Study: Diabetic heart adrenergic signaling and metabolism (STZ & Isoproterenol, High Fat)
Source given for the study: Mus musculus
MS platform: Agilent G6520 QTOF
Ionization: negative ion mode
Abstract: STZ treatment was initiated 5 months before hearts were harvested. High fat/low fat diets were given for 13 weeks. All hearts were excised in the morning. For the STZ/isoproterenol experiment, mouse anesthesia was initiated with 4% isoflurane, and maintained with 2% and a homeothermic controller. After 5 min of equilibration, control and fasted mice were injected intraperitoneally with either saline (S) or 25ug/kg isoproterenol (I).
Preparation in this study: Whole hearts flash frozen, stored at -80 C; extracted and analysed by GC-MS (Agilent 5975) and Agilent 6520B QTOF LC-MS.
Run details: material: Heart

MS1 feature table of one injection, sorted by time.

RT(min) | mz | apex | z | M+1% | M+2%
12.92 | 391.274 | 8.9e2 | - | - | -
12.92 | 331.264 | 7.2e2 | - | - | -
12.94 | 513.295 | 1.1e3 | - | - | -
12.94 | 517.278 | 1.0e3 | - | - | -
12.94 | 209.934 | 9.0e2 | - | - | -
12.94 | 288.069 | 8.7e2 | - | - | -
12.94 | 176.901 | 8.2e2 | - | - | -
12.97 | 173.958 | 1.1e3 | - | - | -
12.97 | 504.291 | 7.2e2 | - | - | -
12.99 | 198.956 | 1.2e3 | - | - | -
12.99 | 195.907 | 9.0e2 | - | - | -
12.99 | 285.100 | 8.2e2 | - | - | -
12.99 | 361.189 | 7.4e2 | - | - | -
12.99 | 389.129 | 7.4e2 | - | - | -
13.00 | 416.270 | 1.1e3 | - | - | -
13.00 | 257.824 | 8.4e2 | - | - | -
13.00 | 446.237 | 7.9e2 | - | - | -
13.00 | 418.246 | 6.9e2 | - | - | -
13.00 | 491.273 | 6.8e2 | - | - | -
13.02 | 170.834 | 1.4e3 | - | - | -
13.02 | 463.275 | 1.1e3 | - | - | -
13.02 | 390.129 | 9.0e2 | - | - | -
13.02 | 346.099 | 8.0e2 | - | - | -
13.02 | 661.370 | 7.7e2 | - | - | -
13.02 | 527.280 | 7.6e2 | - | - | -
13.04 | 515.283 | 1.4e3 | - | - | -
13.04 | 432.259 | 8.1e2 | - | - | -
13.05 | 327.026 | 1.7e3 | - | - | -
13.05 | 287.912 | 1.0e3 | - | - | -
13.05 | 275.104 | 8.7e2 | - | - | -
13.05 | 317.098 | 7.2e2 | - | - | -
13.07 | 326.027 | 1.0e3 | - | - | -
13.07 | 275.221 | 6.9e2 | - | - | -
13.09 | 490.280 | 6.9e2 | - | - | -
13.10 | 292.891 | 1.1e3 | - | - | -
13.10 | 462.274 | 8.8e2 | - | - | -
13.10 | 268.903 | 7.1e2 | - | - | -
13.12 | 174.060 | 1.2e3 | - | - | -
13.12 | 283.265 | 1.1e3 | - | - | -
13.13 | 250.984 | 1.0e3 | - | - | -
13.13 | 432.266 | 1.0e3 | - | - | -
13.13 | 248.974 | 8.8e2 | - | - | -
13.13 | 513.287 | 8.4e2 | - | - | -
13.13 | 475.296 | 8.3e2 | - | - | -
13.13 | 486.248 | 7.5e2 | - | - | -
13.13 | 582.371 | 7.4e2 | - | - | -
13.15 | 195.034 | 7.2e2 | - | - | -
13.17 | 389.122 | 8.7e2 | - | - | -
13.18 | 176.046 | 1.5e3 | - | - | -
13.18 | 172.832 | 1.2e3 | - | - | -
13.18 | 473.276 | 1.1e3 | - | - | -
13.18 | 176.898 | 1.1e3 | - | - | -
13.18 | 316.065 | 1.0e3 | - | - | -
13.18 | 116.930 | 9.6e2 | - | - | -
13.18 | 637.345 | 8.5e2 | - | - | -
13.18 | 341.031 | 8.2e2 | - | - | -
13.18 | 146.030 | 6.9e2 | - | - | -
13.20 | 515.280 | 1.2e3 | - | - | -
13.20 | 519.117 | 1.1e3 | - | - | -
13.20 | 486.256 | 8.7e2 | - | - | -
13.20 | 263.006 | 7.6e2 | - | - | -
13.22 | 331.105 | 9.9e2 | - | - | -
13.22 | 475.288 | 9.3e2 | - | - | -
13.22 | 255.823 | 8.7e2 | - | - | -
13.22 | 347.212 | 6.9e2 | - | - | -
13.23 | 271.098 | 1.0e3 | - | - | -
13.23 | 257.820 | 8.5e2 | - | - | -
13.25 | 196.905 | 1.3e3 | - | - | -
13.25 | 146.028 | 1.0e3 | - | - | -
13.27 | 474.264 | 7.4e2 | - | - | -
13.28 | 132.869 | 1.3e3 | - | - | -
13.30 | 470.257 | 1.3e3 | - | - | -
13.30 | 581.367 | 1.3e3 | - | - | -
13.30 | 219.847 | 9.4e2 | - | - | -
13.30 | 233.044 | 8.9e2 | - | - | -
13.30 | 432.269 | 7.5e2 | - | - | -
13.30 | 288.070 | 7.1e2 | - | - | -
13.32 | 263.010 | 8.5e2 | - | - | -
13.32 | 268.900 | 7.1e2 | - | - | -
13.33 | 174.829 | 7.7e2 | - | - | -
13.33 | 317.098 | 7.0e2 | - | - | -
13.35 | 174.956 | 1.5e3 | - | - | -
13.35 | 673.370 | 1.0e3 | - | - | -
13.35 | 675.349 | 7.3e2 | - | - | -
13.35 | 1005.010 | 7.0e2 | - | - | -
13.37 | 276.050 | 1.2e3 | - | - | -
13.37 | 416.267 | 1.2e3 | - | - | -
13.38 | 326.033 | 8.0e2 | - | - | -
13.38 | 505.276 | 7.8e2 | - | - | -
13.38 | 156.950 | 7.4e2 | - | - | -
13.38 | 404.233 | 7.3e2 | - | - | -
13.38 | 491.277 | 7.0e2 | - | - | -
13.40 | 271.101 | 9.5e2 | - | - | -
13.40 | 513.292 | 8.7e2 | - | - | -
13.40 | 331.104 | 8.7e2 | - | - | -
13.40 | 195.036 | 7.8e2 | - | - | -
13.42 | 517.276 | 1.2e3 | - | - | -
13.42 | 275.107 | 9.1e2 | - | - | -
13.42 | 255.822 | 8.0e2 | - | - | -
13.42 | 361.189 | 7.5e2 | - | - | -
13.42 | 471.267 | 7.1e2 | - | - | -
13.45 | 673.362 | 1.1e3 | - | - | -
13.47 | 208.072 | 6.9e2 | - | - | -
13.48 | 272.885 | 1.3e3 | - | - | -
13.48 | 276.053 | 1.3e3 | - | - | -
13.48 | 473.279 | 1.1e3 | - | - | -
13.48 | 248.976 | 9.4e2 | - | - | -
13.48 | 517.285 | 9.3e2 | - | - | -
13.48 | 472.250 | 9.2e2 | - | - | -
13.48 | 347.209 | 8.4e2 | - | - | -
13.48 | 259.985 | 7.8e2 | - | - | -
13.48 | 637.353 | 7.6e2 | - | - | -
13.48 | 448.271 | 7.3e2 | - | - | -
13.48 | 304.065 | 7.0e2 | - | - | -
13.48 | 341.037 | 6.9e2 | - | - | -
13.50 | 255.824 | 9.1e2 | - | - | -
13.52 | 444.245 | 9.0e2 | - | - | -
13.52 | 331.099 | 8.1e2 | - | - | -
13.52 | 164.837 | 6.9e2 | - | - | -
13.53 | 435.281 | 1.1e3 | - | - | -
13.53 | 250.987 | 8.7e2 | - | - | -
13.55 | 287.914 | 1.3e3 | - | - | -
13.55 | 310.902 | 9.9e2 | - | - | -
13.55 | 192.070 | 8.9e2 | - | - | -
13.55 | 444.239 | 8.7e2 | - | - | -
13.55 | 432.270 | 8.4e2 | - | - | -
13.55 | 263.010 | 8.0e2 | - | - | -
13.55 | 316.063 | 7.4e2 | - | - | -
13.57 | 132.872 | 9.4e2 | - | - | -
13.57 | 404.228 | 8.0e2 | - | - | -
13.57 | 459.304 | 7.5e2 | - | - | -
13.58 | 276.049 | 1.5e3 | - | - | -
13.58 | 473.287 | 1.1e3 | - | - | -
13.58 | 248.974 | 1.0e3 | - | - | -
13.58 | 421.227 | 9.0e2 | - | - | -
13.58 | 163.840 | 8.0e2 | - | - | -
13.60 | 176.902 | 1.1e3 | - | - | -
13.60 | 490.281 | 9.1e2 | - | - | -
13.60 | 530.312 | 7.6e2 | - | - | -
13.60 | 727.362 | 7.6e2 | 1 | 51 | -
13.60 | 390.129 | 6.9e2 | - | - | -
13.62 | 637.349 | 8.2e2 | - | - | -
13.63 | 513.294 | 1.0e3 | - | - | -
13.63 | 317.100 | 9.4e2 | - | - | -
13.63 | 529.289 | 9.1e2 | - | - | -
13.63 | 312.909 | 7.8e2 | - | - | -
13.63 | 285.097 | 7.1e2 | - | - | -
13.65 | 195.812 | 1.7e3 | - | - | -
13.65 | 159.846 | 1.5e3 | - | - | -
13.65 | 515.285 | 1.4e3 | - | - | -
13.65 | 502.263 | 7.3e2 | - | - | -
13.67 | 317.096 | 7.8e2 | - | - | -
13.67 | 257.926 | 6.8e2 | - | - | -
13.68 | 364.891 | 8.4e2 | 3 | 74 | -
13.68 | 517.278 | 8.3e2 | - | - | -
13.68 | 275.221 | 7.3e2 | - | - | -
13.70 | 519.113 | 1.1e3 | - | - | -
13.70 | 208.073 | 8.7e2 | - | - | -
13.70 | 297.825 | 8.4e2 | - | - | -
13.70 | 419.210 | 6.9e2 | - | - | -
13.72 | 209.935 | 9.9e2 | - | - | -
13.72 | 486.261 | 8.5e2 | - | - | -
13.72 | 195.034 | 8.3e2 | - | - | -
13.72 | 341.033 | 7.5e2 | - | - | -
13.72 | 221.844 | 6.9e2 | - | - | -
13.73 | 463.273 | 1.5e3 | - | - | -
13.73 | 289.063 | 9.1e2 | - | - | -
13.73 | 414.254 | 8.6e2 | - | - | -
13.73 | 188.940 | 8.0e2 | - | - | -
13.75 | 292.894 | 1.2e3 | - | - | -
13.75 | 173.959 | 1.1e3 | - | - | -
13.75 | 444.240 | 9.1e2 | - | - | -
13.77 | 488.281 | 1.3e3 | - | - | -
13.77 | 477.272 | 7.4e2 | - | - | -
13.77 | 475.289 | 7.1e2 | - | - | -
13.77 | 446.249 | 7.0e2 | - | - | -
13.78 | 501.266 | 1.3e3 | - | - | -
13.80 | 174.955 | 1.3e3 | - | - | -
13.80 | 219.845 | 8.7e2 | - | - | -
13.83 | 211.080 | 1.2e3 | - | - | -
13.83 | 248.048 | 8.1e2 | - | - | -
13.85 | 176.898 | 1.1e3 | - | - | -
13.85 | 310.906 | 8.5e2 | - | - | -
13.85 | 448.264 | 7.3e2 | - | - | -
13.86 | 268.903 | 1.1e3 | - | - | -
13.86 | 472.247 | 7.6e2 | - | - | -
13.88 | 388.134 | 1.0e3 | - | - | -
13.88 | 188.940 | 8.1e2 | - | - | -
13.90 | 459.304 | 1.2e3 | - | - | -
13.91 | 176.047 | 1.4e3 | - | - | -
13.91 | 275.106 | 9.9e2 | - | - | -
13.91 | 502.275 | 7.1e2 | - | - | -
13.95 | 671.340 | 7.0e2 | - | - | -
13.96 | 250.982 | 1.1e3 | - | - | -
13.96 | 432.264 | 9.5e2 | - | - | -
13.98 | 176.900 | 1.2e3 | - | - | -
13.98 | 607.382 | 7.8e2 | - | - | -
13.98 | 156.947 | 7.7e2 | - | - | -
14.00 | 214.916 | 1.3e3 | - | - | -
14.00 | 326.029 | 8.9e2 | - | - | -
